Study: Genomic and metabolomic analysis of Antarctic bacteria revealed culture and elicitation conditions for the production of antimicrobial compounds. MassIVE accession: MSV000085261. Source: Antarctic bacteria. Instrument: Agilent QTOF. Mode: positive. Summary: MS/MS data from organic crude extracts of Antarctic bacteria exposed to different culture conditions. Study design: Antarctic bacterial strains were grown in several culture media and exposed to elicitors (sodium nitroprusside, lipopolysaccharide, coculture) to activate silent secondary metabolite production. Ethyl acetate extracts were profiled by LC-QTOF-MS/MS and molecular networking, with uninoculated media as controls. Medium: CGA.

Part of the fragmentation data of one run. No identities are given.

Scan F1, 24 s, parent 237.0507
<peaks>
69.986/100,
121.088/45,
80.049/41,
82.051/39,
117.042/28,
62.983/26,
54.032/20,
88.939/5
</peaks>

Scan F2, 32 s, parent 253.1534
<peaks>
133.059/100,
134.066/97,
67.034/58,
106.052/45,
70.058/39,
82.054/38,
105.031/32,
94.051/28,
110.047/20,
119.048/20,
65.032/19,
161.085/18,
107.058/12,
117.036/11
</peaks>

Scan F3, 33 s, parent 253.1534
<peaks>
133.060/100,
70.057/77,
106.054/54,
67.034/48,
80.043/46,
105.032/44,
135.074/37,
162.097/33,
107.058/31,
106.033/28,
93.033/24,
161.085/23,
108.062/22,
110.046/22
</peaks>

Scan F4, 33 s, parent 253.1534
<peaks>
133.062/100,
134.068/62,
70.057/35,
65.031/31,
110.045/30,
67.035/30,
106.053/30,
161.087/28,
107.059/18,
54.029/16,
108.063/15,
115.042/15,
64.024/14,
81.046/13
</peaks>

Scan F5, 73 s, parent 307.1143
<peaks>
87.031/100,
55.973/77,
132.029/69,
105.053/67,
67.046/60,
196.049/52,
56.935/47,
179.057/45,
108.932/44,
200.028/43,
68.040/41,
57.063/37,
139.034/36,
84.951/36
</peaks>

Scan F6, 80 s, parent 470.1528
<peaks>
158.947/100,
99.045/79,
227.966/49,
242.994/40,
154.051/32,
216.954/32,
160.945/31,
239.953/30,
297.008/28,
198.062/25,
242.940/22,
132.960/22,
322.970/18,
212.984/16
</peaks>

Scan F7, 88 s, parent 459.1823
<peaks>
220.113/100,
122.095/77,
142.062/73,
74.059/68,
215.109/62,
180.078/59,
91.056/58,
151.037/56,
97.999/55,
68.060/49,
110.971/31,
137.020/30,
424.946/11,
240.081/5
</peaks>

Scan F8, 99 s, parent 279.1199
<peaks>
248.105/100,
79.056/73,
154.070/51,
119.056/28,
77.037/27,
81.979/22,
132.899/21,
193.081/14
</peaks>

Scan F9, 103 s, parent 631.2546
<peaks>
195.059/100,
269.100/77,
140.064/48,
282.095/35,
281.095/34,
153.048/31,
213.066/27,
87.040/27,
95.082/26,
280.799/24,
129.067/23,
115.085/20,
55.052/20,
130.061/20
</peaks>

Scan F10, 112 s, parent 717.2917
<peaks>
195.061/100,
269.099/70,
281.098/63,
158.933/34,
132.076/29,
109.021/29,
94.075/29,
55.052/28,
85.075/27,
247.091/23,
545.358/22,
339.161/20,
355.141/20,
403.193/20
</peaks>

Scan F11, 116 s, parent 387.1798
<peaks>
105.058/100,
77.030/44,
79.045/38,
103.041/18,
106.061/13,
91.042/7,
78.033/5
</peaks>

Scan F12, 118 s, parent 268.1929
<peaks>
167.053/100,
118.052/72,
77.030/58,
168.058/58,
91.042/52,
93.044/41,
66.037/38,
80.040/30,
107.050/27,
76.024/26,
129.057/24,
65.032/24,
128.039/23,
106.053/23
</peaks>

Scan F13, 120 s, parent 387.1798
<peaks>
105.058/100,
77.031/44,
79.046/33,
103.043/13,
106.059/8,
91.043/7,
65.030/4,
51.017/4,
80.050/4,
93.059/4,
104.048/4
</peaks>

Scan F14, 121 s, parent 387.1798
<peaks>
105.058/100,
77.029/50,
79.045/34,
103.043/10,
91.043/6,
106.060/5,
51.016/4,
93.059/3
</peaks>

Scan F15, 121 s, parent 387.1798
<peaks>
105.058/100,
77.030/39,
79.045/32,
103.043/27,
91.045/10,
106.060/8,
65.032/4,
78.036/3,
80.048/3
</peaks>

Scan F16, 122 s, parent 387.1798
<peaks>
105.058/100,
79.045/55,
77.031/38,
103.042/23,
91.043/16,
106.059/8,
51.016/3
</peaks>

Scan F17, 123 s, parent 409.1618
<peaks>
144.048/100,
95.037/54,
131.054/53,
118.055/5
</peaks>

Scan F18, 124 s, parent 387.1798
<peaks>
105.088/100,
77.052/44,
79.068/39,
103.073/17,
91.069/7,
78.055/5,
106.091/5,
80.074/3,
65.050/3
</peaks>

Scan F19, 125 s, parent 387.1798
<peaks>
105.088/100,
77.052/54,
79.068/48,
103.073/17,
106.091/8,
65.050/7,
91.072/6,
53.047/4,
119.072/4,
80.073/4,
55.063/3
</peaks>

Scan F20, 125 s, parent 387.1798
<peaks>
105.089/100,
77.053/55,
79.069/49,
103.073/21,
51.032/8,
91.071/5,
106.091/5,
65.051/5,
80.074/4
</peaks>

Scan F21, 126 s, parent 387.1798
<peaks>
105.087/100,
77.051/40,
79.067/38,
103.072/28,
91.071/5,
106.091/5,
80.072/4,
65.054/3,
66.055/3
</peaks>

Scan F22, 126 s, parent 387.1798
<peaks>
105.059/100,
77.030/60,
79.046/48,
103.043/18,
91.044/10,
106.061/9,
78.035/8,
51.017/5,
65.030/4
</peaks>

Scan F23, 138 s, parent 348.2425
<peaks>
222.099/100,
234.104/94,
263.137/67,
221.097/59,
186.102/50,
248.122/49,
220.085/46,
158.073/44,
235.112/43,
207.089/43,
208.099/39,
262.134/36,
144.053/34,
195.092/33
</peaks>

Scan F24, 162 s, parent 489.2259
<peaks>
105.070/100,
79.054/13,
77.039/11,
91.053/8,
106.073/6,
103.054/5,
119.048/3
</peaks>

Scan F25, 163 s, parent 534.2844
<peaks>
105.058/100,
55.047/25,
106.060/22,
69.025/15,
77.029/11,
57.027/10,
83.038/10,
119.033/8,
79.044/8,
85.021/6,
93.059/6,
128.045/4,
71.041/4,
91.045/4
</peaks>

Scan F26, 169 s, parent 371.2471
<peaks>
339.184/100,
340.187/29,
157.088/18,
184.109/13,
182.096/10,
158.095/7,
156.081/5,
325.168/5,
170.102/3
</peaks>
